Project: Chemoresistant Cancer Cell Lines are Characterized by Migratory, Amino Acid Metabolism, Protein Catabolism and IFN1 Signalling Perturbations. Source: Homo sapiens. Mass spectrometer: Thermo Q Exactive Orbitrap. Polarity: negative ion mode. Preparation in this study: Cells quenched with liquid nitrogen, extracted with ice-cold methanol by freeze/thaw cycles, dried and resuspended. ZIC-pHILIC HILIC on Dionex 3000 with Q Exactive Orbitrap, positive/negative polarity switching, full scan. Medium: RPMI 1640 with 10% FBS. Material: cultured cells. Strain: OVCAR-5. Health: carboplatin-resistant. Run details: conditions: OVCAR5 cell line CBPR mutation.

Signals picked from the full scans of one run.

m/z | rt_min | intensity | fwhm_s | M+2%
167.851 | 15.72 | 9.8e5 | 13 | -
703.823 | 15.72 | 8.1e5 | 24 | -
139.001 | 15.72 | 7.8e5 | 11 | -
150.962 | 15.72 | 7.7e5 | 46 | -
432.869 | 15.72 | 7.1e5 | 32 | -
474.861 | 15.72 | 6.4e5 | 13 | -
272.906 | 15.72 | 5.9e5 | 24 | -
271.743 | 15.72 | 5.5e5 | 7 | -
838.058 | 15.72 | 5.4e5 | 13 | -
694.805 | 15.73 | 2.3e6 | 27 | -
100.001 | 15.73 | 2.0e6 | 22 | -
145.978 | 15.73 | 1.4e6 | 44 | -
186.972 | 15.73 | 8.6e5 | 30 | -
966.758 | 15.73 | 8.4e5 | 15 | -
224.762 | 15.73 | 8.2e5 | 10 | -
168.961 | 15.73 | 7.7e5 | 37 | -
168.973 | 15.73 | 7.1e5 | 43 | -
150.999 | 15.73 | 6.5e5 | 21 | -
268.909 | 15.73 | 6.3e5 | 15 | -
222.765 | 15.73 | 6.0e5 | 9 | -
884.752 | 15.73 | 4.4e5 | 5 | -
772.744 | 15.73 | 4.1e5 | 10 | -
165.973 | 15.75 | 1.7e6 | 40 | -
842.760 | 15.75 | 1.3e6 | 14 | -
655.288 | 15.75 | 9.6e5 | 19 | -
932.689 | 15.75 | 7.3e5 | 17 | -
1015.672 | 15.75 | 6.9e5 | 20 | -
171.847 | 15.75 | 5.4e5 | 6 | -
100.993 | 15.75 | 4.1e5 | 8 | -
451.876 | 15.76 | 2.0e6 | 25 | -
683.816 | 15.76 | 2.0e6 | 28 | -
190.943 | 15.76 | 1.8e6 | 54 | -
780.758 | 15.76 | 1.7e6 | 24 | -
811.761 | 15.76 | 1.6e6 | 6 | -
809.787 | 15.76 | 1.4e6 | 13 | -
661.833 | 15.76 | 1.2e6 | 18 | -
789.402 | 15.76 | 9.4e5 | 23 | -
893.768 | 15.76 | 8.8e5 | 23 | -
642.325 | 15.76 | 7.9e5 | 9 | -
454.351 | 15.76 | 7.6e5 | 27 | -
684.106 | 15.76 | 6.2e5 | 11 | -
104.035 | 15.76 | 5.7e5 | 11 | -
402.871 | 15.78 | 2.6e6 | 33 | -
1098.653 | 15.78 | 2.3e6 | 31 | -
630.832 | 15.78 | 2.1e6 | 31 | -
833.741 | 15.78 | 1.6e6 | 26 | -
789.780 | 15.78 | 1.3e6 | 21 | -
163.963 | 15.78 | 1.3e6 | 36 | -
686.279 | 15.78 | 1.3e6 | 13 | -
719.261 | 15.78 | 1.2e6 | 18 | -
560.816 | 15.78 | 1.2e6 | 15 | -
134.973 | 15.78 | 8.8e5 | 53 | -
102.990 | 15.78 | 8.5e5 | 26 | -
401.663 | 15.78 | 7.0e5 | 5 | -
158.851 | 15.78 | 6.7e5 | 11 | -
249.781 | 15.78 | 4.6e5 | 13 | -
524.868 | 15.79 | 2.5e6 | 34 | -
190.955 | 15.79 | 1.5e6 | 37 | -
970.685 | 15.79 | 1.4e6 | 34 | -
146.979 | 15.79 | 1.1e6 | 40 | -
730.784 | 15.79 | 9.6e5 | 30 | -
875.733 | 15.79 | 9.0e5 | 24 | -
831.769 | 15.79 | 8.1e5 | 9 | -
362.890 | 15.79 | 7.7e5 | 33 | -
675.298 | 15.79 | 5.4e5 | 10 | -
261.917 | 15.79 | 4.7e5 | 7 | -
303.908 | 15.81 | 1.9e6 | 27 | -
613.297 | 15.81 | 1.5e6 | 30 | -
666.279 | 15.81 | 1.4e6 | 25 | -
800.770 | 15.81 | 1.4e6 | 26 | -
164.964 | 15.81 | 1.2e6 | 52 | -
622.316 | 15.81 | 1.1e6 | 20 | -
702.790 | 15.81 | 1.1e6 | 14 | -
756.805 | 15.81 | 1.1e6 | 24 | -
569.333 | 15.81 | 9.7e5 | 24 | -
851.778 | 15.81 | 9.0e5 | 17 | -
787.806 | 15.81 | 8.5e5 | 8 | -
160.849 | 15.81 | 8.1e5 | 17 | -
143.991 | 15.81 | 6.9e5 | 24 | -
312.894 | 15.81 | 4.4e5 | 6 | -
296.922 | 15.81 | 3.7e5 | 11 | -
674.795 | 15.82 | 2.6e6 | 30 | -
696.776 | 15.82 | 2.4e6 | 29 | -
183.984 | 15.82 | 2.0e6 | 37 | -
769.768 | 15.82 | 1.5e6 | 27 | -
474.360 | 15.82 | 1.1e6 | 9 | -
1116.637 | 15.82 | 9.9e5 | 28 | -
633.298 | 15.82 | 9.8e5 | 29 | -
774.747 | 15.82 | 9.8e5 | 9 | -
516.351 | 15.82 | 8.4e5 | 31 | -
602.304 | 15.82 | 7.5e5 | 6 | -
913.777 | 15.82 | 7.3e5 | 12 | -
103.412 | 15.82 | 5.9e5 | 8 | -
205.965 | 15.84 | 2.3e6 | 34 | -
409.886 | 15.84 | 1.8e6 | 24 | -
271.937 | 15.84 | 1.6e6 | 26 | -
560.315 | 15.84 | 1.4e6 | 29 | -
767.413 | 15.84 | 1.2e6 | 25 | -
855.724 | 15.84 | 1.2e6 | 19 | -
820.778 | 15.84 | 1.2e6 | 26 | -
390.879 | 15.84 | 1.0e6 | 24 | -
778.788 | 15.84 | 9.3e5 | 10 | -
708.803 | 15.84 | 8.6e5 | 8 | -
241.921 | 15.84 | 6.3e5 | 26 | -
269.927 | 15.84 | 5.9e5 | 33 | -
747.787 | 15.85 | 2.3e6 | 26 | -
96.988 | 15.85 | 2.1e6 | 17 | -
190.018 | 15.85 | 1.0e6 | 17 | -
400.813 | 15.85 | 9.2e5 | 17 | -
418.903 | 15.85 | 7.6e5 | 40 | -
772.242 | 15.85 | 6.7e5 | 17 | -
311.930 | 15.85 | 6.1e5 | 10 | -
758.776 | 15.87 | 2.1e6 | 21 | -
124.001 | 15.87 | 1.8e6 | 65 | -
931.691 | 15.87 | 1.5e6 | 33 | -
527.337 | 15.87 | 1.0e6 | 14 | -
724.772 | 15.87 | 1.0e6 | 14 | -
738.112 | 15.87 | 9.8e5 | 20 | -
723.458 | 15.87 | 9.8e5 | 12 | -
188.921 | 15.87 | 9.5e5 | 55 | -
829.797 | 15.87 | 6.4e5 | 9 | -
270.928 | 15.87 | 4.8e5 | 17 | -
736.797 | 15.88 | 2.5e6 | 23 | -
580.317 | 15.88 | 1.4e6 | 22 | -
207.953 | 15.88 | 1.3e6 | 37 | -
91.639 | 15.88 | 1.3e6 | 32 | -
862.769 | 15.88 | 7.7e5 | 12 | -
91.636 | 15.88 | 5.7e5 | 18 | -
643.796 | 15.90 | 2.4e6 | 26 | -
313.917 | 15.90 | 1.7e6 | 37 | -
813.733 | 15.90 | 1.4e6 | 21 | -
548.825 | 15.90 | 1.3e6 | 24 | -
939.699 | 15.90 | 7.9e5 | 15 | -
752.766 | 15.90 | 6.8e5 | 5 | -
792.241 | 15.90 | 6.7e5 | 13 | -
653.316 | 15.90 | 5.8e5 | 13 | -
248.894 | 15.90 | 4.0e5 | 5 | -
442.861 | 15.91 | 2.7e6 | 24 | -
897.707 | 15.91 | 2.3e6 | 29 | -
337.396 | 15.91 | 1.0e6 | 34 | -
314.917 | 15.91 | 9.9e5 | 34 | -
156.955 | 15.91 | 9.0e5 | 22 | -
845.228 | 15.91 | 8.1e5 | 18 | -
710.117 | 15.91 | 7.6e5 | 21 | -
124.972 | 15.91 | 6.8e5 | 32 | -
959.715 | 15.91 | 6.0e5 | 4 | -
877.705 | 15.93 | 1.7e6 | 31 | -
822.751 | 15.93 | 1.5e6 | 20 | -
983.670 | 15.93 | 1.4e6 | 22 | -
400.922 | 15.93 | 9.9e5 | 7 | -
112.040 | 15.93 | 6.4e5 | 24 | -
100.218 | 15.93 | 3.2e5 | 14 | -
749.759 | 15.94 | 1.9e6 | 27 | -
683.438 | 15.94 | 1.6e6 | 23 | -
739.261 | 15.94 | 1.0e6 | 26 | -
882.778 | 15.94 | 9.3e5 | 27 | -
294.937 | 15.94 | 8.7e5 | 30 | -
904.760 | 15.94 | 7.7e5 | 9 | -
798.797 | 15.96 | 1.7e6 | 15 | -
725.803 | 15.96 | 1.5e6 | 5 | -
660.144 | 15.96 | 6.0e5 | 8 | -
937.735 | 15.96 | 5.1e5 | 10 | -
163.994 | 15.96 | 5.0e5 | 12 | -
716.128 | 15.97 | 9.9e5 | 9 | -
853.751 | 15.97 | 9.7e5 | 28 | -
208.954 | 15.97 | 9.5e5 | 27 | -
619.841 | 15.97 | 7.9e5 | 15 | -
898.210 | 15.97 | 5.6e5 | 13 | -
507.834 | 15.99 | 2.7e6 | 33 | -
588.841 | 15.99 | 1.7e6 | 12 | -
508.836 | 15.99 | 1.5e6 | 34 | -
188.957 | 15.99 | 9.5e5 | 13 | -
600.334 | 15.99 | 7.5e5 | 10 | -
611.324 | 15.99 | 6.9e5 | 27 | -
349.390 | 15.99 | 5.1e5 | 4 | -
166.054 | 15.99 | 4.2e5 | 5 | -
641.824 | 16.00 | 2.1e6 | 25 | -
840.786 | 16.00 | 1.0e6 | 19 | -
608.850 | 16.00 | 7.6e5 | 13 | -
767.798 | 16.00 | 6.9e5 | 12 | -
421.378 | 16.00 | 5.0e5 | 6 | -
96.988 | 16.02 | 1.9e6 | 22 | -
432.369 | 16.02 | 1.4e6 | 20 | -
787.807 | 16.02 | 5.4e5 | 5 | -
672.823 | 16.03 | 1.7e6 | 25 | -
323.904 | 16.03 | 6.0e5 | 19 | -
274.926 | 16.03 | 5.5e5 | 29 | -
305.763 | 16.03 | 4.7e5 | 5 | -
140.972 | 16.03 | 4.2e5 | 11 | -
128.980 | 16.03 | 2.7e5 | 10 | -
202.952 | 16.05 | 1.3e6 | 35 | -
390.378 | 16.05 | 1.2e6 | 30 | -
535.859 | 16.05 | 1.1e6 | 33 | -
294.868 | 16.05 | 8.1e5 | 8 | -
661.832 | 16.05 | 5.7e5 | 10 | -
558.342 | 16.05 | 4.9e5 | 11 | -
140.984 | 16.07 | 4.1e5 | 14 | -
315.401 | 16.08 | 7.1e5 | 8 | -
162.946 | 16.08 | 5.5e5 | 11 | -
290.932 | 16.08 | 4.9e5 | 21 | -
